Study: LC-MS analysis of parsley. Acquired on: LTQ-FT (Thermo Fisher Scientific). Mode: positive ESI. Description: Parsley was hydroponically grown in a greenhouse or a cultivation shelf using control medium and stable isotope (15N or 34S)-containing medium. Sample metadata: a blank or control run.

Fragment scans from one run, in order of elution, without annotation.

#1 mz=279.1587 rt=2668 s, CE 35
204.848 (100) 149.076 (35) 166.980 (30) 261.152 (18) 238.062 (10) 243.148 (6) 200.929 (6)

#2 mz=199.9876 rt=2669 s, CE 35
158.893 (100)

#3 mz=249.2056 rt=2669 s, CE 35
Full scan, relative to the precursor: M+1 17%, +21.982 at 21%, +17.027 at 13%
172.983 (100) 114.986 (22) 116.962 (15) 231.146 (15) 175.018 (9) 100.861 (3)

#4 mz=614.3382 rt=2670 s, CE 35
596.015 (100) 592.398 (40) 356.983 (30) 566.203 (29) 600.130 (24) 532.396 (20) 468.943 (16) 573.646 (15) 579.628 (15) 556.934 (14) 576.629 (14) 516.949 (14) 570.198 (13) 272.732 (13) 572.695 (13) 578.335 (12) 578.990 (12) 550.042 (9) 504.992 (8) 599.051 (7) 575.295 (7) 463.069 (7) 596.867 (6) 561.950 (5) 588.030 (4)

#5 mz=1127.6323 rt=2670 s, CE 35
998.472 (100) 1045.906 (76)

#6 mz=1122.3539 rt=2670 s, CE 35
990.161 (100) 890.164 (56) 878.274 (35) 879.315 (21) 991.246 (17) 778.308 (10) 891.083 (8) 678.411 (8) 1085.902 (8) 766.122 (7) 790.287 (6) 646.142 (5) 775.977 (5) 779.304 (5) 567.390 (4) 970.323 (4) 666.177 (4) 1100.102 (3) 791.409 (3) 667.373 (3) 1079.201 (3) 796.580 (3)

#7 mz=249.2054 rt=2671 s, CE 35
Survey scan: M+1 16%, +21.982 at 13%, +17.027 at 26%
173.025 (100) 231.042 (13) 174.947 (9) 117.007 (8) 101.031 (4) 208.115 (3) 193.187 (3)

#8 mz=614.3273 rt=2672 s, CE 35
593.952 (100) 568.033 (75) 582.848 (69) 599.819 (65) 561.506 (55) 596.030 (52) 586.596 (37) 590.682 (29) 571.451 (28) 578.180 (25) 572.278 (23) 574.041 (22) 528.703 (21) 283.318 (18) 328.881 (17) 575.858 (17) 225.114 (11)

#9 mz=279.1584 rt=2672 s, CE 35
204.948 (100) 149.019 (43) 166.918 (40) 261.076 (22) 238.036 (15) 221.275 (5) 201.034 (5) 236.924 (4) 269.968 (3)

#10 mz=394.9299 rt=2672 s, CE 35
376.099 (100) 377.226 (95) 350.423 (36) 354.139 (32) 338.811 (26) 360.273 (19) 349.374 (18) 348.379 (17) 307.090 (16) 293.339 (14) 122.874 (13) 324.857 (12) 346.130 (10) 304.172 (10) 159.207 (9) 365.079 (9) 319.794 (8) 366.405 (8) 313.235 (8) 285.119 (8) 243.197 (7) 351.773 (6) 352.977 (6) 336.164 (5) 282.090 (5) 149.127 (4) 191.054 (4) 268.208 (3)

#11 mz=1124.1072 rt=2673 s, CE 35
1042.173 (100) 890.881 (88) 892.407 (77) 881.135 (61) 780.366 (51) 1106.657 (40) 1061.459 (36) 1105.626 (23)

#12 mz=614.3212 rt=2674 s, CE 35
596.175 (100) 390.042 (57) 586.877 (51) 572.673 (46) 596.799 (42) 589.281 (37) 554.710 (22) 527.632 (22) 584.126 (21) 578.656 (20) 525.396 (20) 559.190 (17) 373.391 (17) 594.330 (13) 476.420 (10) 471.541 (10) 595.506 (8) 358.896 (5) 327.325 (5) 488.031 (5) 534.670 (5) 553.070 (4)

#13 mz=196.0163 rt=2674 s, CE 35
137.973 (100) 154.918 (77) 139.085 (15) 178.104 (5) 172.983 (5) 177.059 (4) 135.092 (4) 151.034 (4) 110.133 (4) 89.084 (3) 178.955 (3)

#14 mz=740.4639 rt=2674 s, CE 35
723.472 (100) 722.822 (30) 353.018 (7) 617.554 (6) 711.884 (5) 635.335 (5) 485.183 (4) 693.941 (4) 679.205 (4) 292.837 (4) 704.270 (4) 399.017 (3)

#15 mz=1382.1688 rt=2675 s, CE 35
1364.234 (100) 1371.960 (73)

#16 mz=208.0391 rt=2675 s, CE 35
166.868 (100) 184.983 (14) 138.087 (9) 151.136 (9) 145.995 (7) 152.149 (6) 190.104 (4) 134.148 (4)

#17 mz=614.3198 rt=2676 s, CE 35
596.505 (100) 567.959 (33) 496.887 (29) 342.946 (28) 597.425 (27) 358.156 (18) 593.269 (18) 336.029 (17) 506.131 (14) 482.237 (10) 518.188 (10) 453.478 (9) 393.430 (8) 579.355 (8) 542.123 (7) 527.890 (6) 356.235 (5) 590.190 (4)

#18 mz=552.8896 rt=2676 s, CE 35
535.159 (100) 512.270 (41) 497.477 (36) 526.244 (30) 508.938 (30) 462.841 (24) 524.613 (19) 516.065 (18) 517.006 (12) 227.135 (12) 507.112 (10) 440.209 (9) 418.267 (9) 534.187 (9) 184.973 (6) 475.954 (6) 253.298 (6) 514.055 (6) 198.019 (5) 538.820 (5) 464.556 (5) 310.274 (5) 472.973 (4)

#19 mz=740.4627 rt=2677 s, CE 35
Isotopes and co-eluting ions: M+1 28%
723.481 (100) 722.758 (10) 679.326 (8) 441.083 (5)

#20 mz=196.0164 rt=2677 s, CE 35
137.982 (100) 154.847 (98) 139.037 (18) 178.098 (10) 133.123 (6) 109.919 (4) 177.058 (3) 136.877 (3) 187.053 (3) 172.917 (3)

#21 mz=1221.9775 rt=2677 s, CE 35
1090.126 (100) 990.277 (37) 890.102 (19) 978.113 (19) 878.125 (16) 1069.882 (14) 879.015 (10) 979.243 (9) 1091.146 (9) 554.177 (7) 1059.811 (7) 991.213 (6) 777.977 (5) 1198.570 (4)

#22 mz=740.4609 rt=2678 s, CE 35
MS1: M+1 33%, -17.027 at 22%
723.324 (100) 397.027 (10) 352.979 (4) 679.529 (3) 309.197 (3) 591.526 (3)

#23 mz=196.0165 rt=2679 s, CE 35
138.022 (100) 154.816 (84) 139.076 (8) 178.140 (8) 151.139 (5) 151.992 (5) 177.146 (5) 88.940 (3)

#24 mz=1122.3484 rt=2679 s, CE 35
990.122 (100) 890.052 (31) 879.072 (10) 766.274 (9) 878.205 (9) 1085.652 (8) 778.228 (7) 991.183 (7) 970.170 (5) 572.912 (4) 790.223 (3)

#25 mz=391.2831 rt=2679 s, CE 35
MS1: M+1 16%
149.013 (100) 149.958 (47) 280.019 (39) 374.214 (36) 279.066 (27) 166.911 (25) 349.085 (20) 375.279 (19) 371.061 (14) 352.031 (10) 351.039 (10) 329.041 (10) 168.068 (9) 357.155 (6) 233.144 (6) 299.999 (5) 303.963 (5) 330.181 (5) 261.973 (4) 199.245 (4)

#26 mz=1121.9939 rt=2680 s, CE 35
990.213 (100) 890.175 (43) 878.239 (17) 778.263 (11) 766.053 (10) 991.348 (10) 1089.510 (5) 790.094 (5) 675.440 (5) 666.178 (4) 879.167 (4) 970.250 (4) 767.153 (4) 746.330 (4)

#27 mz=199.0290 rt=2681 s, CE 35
157.895 (100) 96.972 (12) 82.981 (12) 121.074 (10) 93.022 (8) 81.016 (8) 111.057 (7) 95.054 (7) 100.037 (6) 106.968 (6) 69.055 (5) 181.126 (5) 71.975 (5) 163.173 (4) 114.061 (4) 125.041 (4) 128.087 (3) 97.970 (3) 86.082 (3)

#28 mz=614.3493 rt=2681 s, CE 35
595.989 (100) 577.390 (77) 590.699 (29) 596.841 (28) 569.571 (20) 578.525 (14) 506.224 (14) 601.406 (11) 573.095 (10) 557.575 (10) 470.878 (9) 566.302 (7) 464.561 (7) 422.722 (7) 570.706 (7) 553.133 (5) 567.630 (4) 533.273 (3) 604.536 (3)

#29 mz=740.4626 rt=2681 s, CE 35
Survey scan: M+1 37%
724.269 (100) 723.248 (45) 733.772 (11) 548.534 (7) 353.133 (7) 695.034 (6) 713.725 (5) 619.307 (5) 679.178 (5) 528.842 (5) 638.896 (4) 713.006 (3)

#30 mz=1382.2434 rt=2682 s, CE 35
1363.790 (100) 1207.457 (63) 1345.011 (34)

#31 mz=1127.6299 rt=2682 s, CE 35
1110.222 (100) 1066.411 (44) 1105.215 (33) 1083.695 (15) 795.968 (13)

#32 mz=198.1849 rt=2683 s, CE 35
83.028 (100) 96.971 (99) 157.005 (86) 107.076 (59) 121.044 (57) 81.051 (54) 68.964 (47) 93.049 (46) 94.992 (42) 100.066 (41) 128.125 (41) 114.125 (35) 111.107 (32) 86.051 (27) 180.052 (26) 109.109 (20) 78.993 (20) 156.186 (18) 142.119 (16) 163.136 (16) 125.070 (15) 67.003 (14) 85.015 (14) 124.042 (13) 135.030 (13) 138.135 (13) 71.069 (12) 181.152 (10)

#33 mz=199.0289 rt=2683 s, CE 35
158.031 (100) 97.113 (16) 83.078 (13) 81.010 (10) 121.114 (10) 107.036 (9) 94.981 (8) 100.058 (8) 68.997 (7) 93.001 (7) 114.123 (7) 79.039 (6) 128.053 (6) 111.084 (5) 125.074 (5) 181.171 (4) 109.118 (4) 72.068 (3) 67.072 (3) 142.085 (3)

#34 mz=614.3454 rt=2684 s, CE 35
595.882 (100) 432.158 (83) 375.373 (33) 572.631 (26) 540.925 (21) 568.696 (17) 439.886 (12) 596.567 (12) 514.168 (12) 523.714 (11) 571.805 (9) 586.770 (8) 353.980 (7) 583.725 (7) 357.011 (6) 594.371 (5) 587.708 (5) 266.002 (5) 422.888 (4)

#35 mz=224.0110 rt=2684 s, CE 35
182.925 (100) 207.139 (16) 153.039 (12) 200.898 (8) 151.898 (8) 208.089 (7) 206.262 (6) 204.872 (5) 209.023 (3)

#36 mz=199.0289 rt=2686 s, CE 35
158.000 (100) 97.079 (19) 83.053 (17) 81.040 (12) 107.048 (12) 121.080 (10) 111.027 (10) 93.096 (9) 95.086 (9) 68.942 (9) 100.064 (8) 181.112 (5) 128.088 (5) 79.020 (5) 85.991 (5) 114.043 (4) 125.080 (4) 70.967 (3) 109.051 (3) 163.186 (3)

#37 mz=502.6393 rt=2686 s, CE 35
481.155 (100) 484.066 (79) 458.854 (66) 379.404 (56) 457.008 (55) 485.052 (45) 446.368 (45) 485.781 (40) 440.016 (30) 492.943 (27) 471.258 (26) 462.287 (26) 441.979 (23) 281.094 (13) 456.011 (11) 425.260 (10) 434.808 (8) 223.060 (7)

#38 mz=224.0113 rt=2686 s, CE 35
182.960 (100) 207.204 (16) 200.911 (9) 152.993 (7) 208.175 (4)

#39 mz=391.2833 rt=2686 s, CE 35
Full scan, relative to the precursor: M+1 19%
148.911 (100) 279.192 (30) 149.956 (28) 166.952 (25) 280.011 (18) 168.165 (17) 375.171 (16) 261.894 (13) 336.403 (12) 260.780 (9) 374.304 (7) 151.077 (5) 224.130 (5) 346.183 (5) 362.201 (5) 259.916 (5) 342.181 (4) 329.242 (4) 351.155 (4) 186.943 (4) 350.300 (3)

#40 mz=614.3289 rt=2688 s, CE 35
455.109 (100) 506.428 (76) 595.986 (73) 596.627 (45) 572.041 (45) 568.495 (39) 418.043 (35) 578.333 (35) 516.011 (34) 597.438 (34) 456.408 (32) 464.104 (26) 402.310 (20) 283.290 (20) 561.094 (19) 554.532 (19) 586.786 (18) 575.473 (17) 567.859 (17) 570.719 (13) 595.248 (12) 520.678 (8)

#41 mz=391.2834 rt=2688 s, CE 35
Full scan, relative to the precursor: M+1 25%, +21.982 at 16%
149.004 (100) 150.041 (51) 374.092 (21) 167.053 (20) 374.911 (17) 279.044 (16) 167.932 (16) 280.168 (13) 251.130 (7) 343.102 (6) 346.013 (6) 261.060 (6) 347.270 (6) 283.969 (6) 382.821 (5) 351.007 (5) 295.213 (5) 349.651 (5) 370.265 (5) 365.074 (4) 270.981 (4) 322.302 (4) 311.313 (3) 245.264 (3) 143.060 (3)

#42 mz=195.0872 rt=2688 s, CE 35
137.984 (100) 177.062 (10) 88.990 (8) 133.002 (7) 151.085 (6) 110.041 (6)

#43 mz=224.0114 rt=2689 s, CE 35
182.852 (100) 200.923 (14) 153.071 (11) 208.072 (10) 207.179 (10) 152.006 (6)

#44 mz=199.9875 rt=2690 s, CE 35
158.859 (100)

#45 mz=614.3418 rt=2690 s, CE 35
596.605 (100) 572.478 (97) 595.814 (83) 499.551 (82) 568.254 (76) 527.661 (69) 556.949 (68) 604.915 (67) 466.133 (61) 570.506 (53) 565.648 (53) 508.326 (49) 576.222 (46) 520.946 (46) 550.284 (42) 610.128 (38) 578.016 (30) 603.162 (29) 585.899 (24) 585.170 (23) 472.351 (22) 512.660 (20) 525.930 (17) 594.321 (12) 542.248 (12) 571.269 (10) 540.372 (10) 227.236 (9)

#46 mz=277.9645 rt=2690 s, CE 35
235.118 (100) 237.023 (94) 260.023 (31) 236.213 (19) 259.169 (14) 221.971 (10) 174.904 (7) 268.261 (5) 261.312 (5) 196.116 (5) 254.736 (4) 249.889 (4) 193.124 (4) 176.965 (4) 234.017 (4) 153.966 (4) 122.020 (4)

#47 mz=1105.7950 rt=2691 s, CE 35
1103.496 (100) 1088.854 (97) 1023.573 (80) 1039.506 (57) 917.393 (57) 1091.462 (44) 968.558 (38) 1063.856 (34)

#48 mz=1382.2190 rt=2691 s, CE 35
1382.300 (100)

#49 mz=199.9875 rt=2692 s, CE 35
158.851 (100)

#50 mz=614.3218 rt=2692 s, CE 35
595.979 (100) 607.321 (78) 573.041 (77) 596.849 (51) 597.884 (42) 568.061 (38) 585.673 (33) 534.139 (30) 570.709 (29) 456.266 (26) 370.215 (23) 463.435 (21) 515.457 (21) 462.499 (18) 508.753 (15) 484.282 (12) 601.367 (10) 500.962 (9) 518.136 (6)

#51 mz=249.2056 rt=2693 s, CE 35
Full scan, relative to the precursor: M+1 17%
173.177 (100) 114.925 (44) 174.988 (17) 116.983 (13) 230.989 (8) 193.028 (8) 203.126 (6) 101.033 (4) 132.937 (4) 221.000 (4) 208.961 (3)
